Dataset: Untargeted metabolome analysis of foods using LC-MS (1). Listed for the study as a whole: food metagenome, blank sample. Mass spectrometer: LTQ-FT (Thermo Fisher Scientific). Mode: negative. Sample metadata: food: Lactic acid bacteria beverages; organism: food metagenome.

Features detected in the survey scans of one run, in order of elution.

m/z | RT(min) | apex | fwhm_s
1381.029 | 9.40 | 7.5e3 | 13
660.854 | 9.40 | 7.2e3 | 30
790.813 | 9.40 | 7.0e3 | 25
1039.729 | 9.40 | 5.6e3 | 11
811.716 | 9.40 | 3.9e3 | 19
738.815 | 9.44 | 9.7e3 | 55
418.888 | 9.44 | 6.0e3 | 11
690.511 | 9.47 | 2.0e4 | 9
613.788 | 9.47 | 1.9e4 | 17
789.152 | 9.47 | 1.4e4 | 13
546.874 | 9.47 | 1.3e4 | 32
552.409 | 9.47 | 1.3e4 | 17
620.857 | 9.47 | 1.1e4 | 44
424.936 | 9.47 | 1.0e4 | 15
460.348 | 9.47 | 7.8e3 | 11
822.767 | 9.47 | 6.1e3 | 22
502.194 | 9.47 | 5.9e3 | 15
766.793 | 9.47 | 5.0e3 | 15
852.796 | 9.47 | 4.7e3 | 24
565.612 | 9.47 | 3.9e3 | 16
394.579 | 9.51 | 9.4e3 | 13
548.841 | 9.51 | 9.2e3 | 17
424.929 | 9.51 | 8.3e3 | 13
665.830 | 9.51 | 6.8e3 | 20
483.874 | 9.51 | 5.8e3 | 13
460.341 | 9.51 | 5.7e3 | 13
765.797 | 9.51 | 5.2e3 | 23
540.864 | 9.51 | 4.6e3 | 17
442.862 | 9.51 | 4.4e3 | 19
906.773 | 9.54 | 1.5e4 | 43
518.895 | 9.54 | 1.4e4 | 43
434.864 | 9.54 | 1.0e4 | 22
795.739 | 9.54 | 6.7e3 | 21
522.230 | 9.54 | 4.4e3 | 16
1128.674 | 9.58 | 1.1e4 | 35
663.334 | 9.58 | 6.7e3 | 14
843.772 | 9.58 | 5.4e3 | 17
588.833 | 9.58 | 4.8e3 | 22
1036.731 | 9.60 | 1.5e4 | 37
748.819 | 9.60 | 1.2e4 | 39
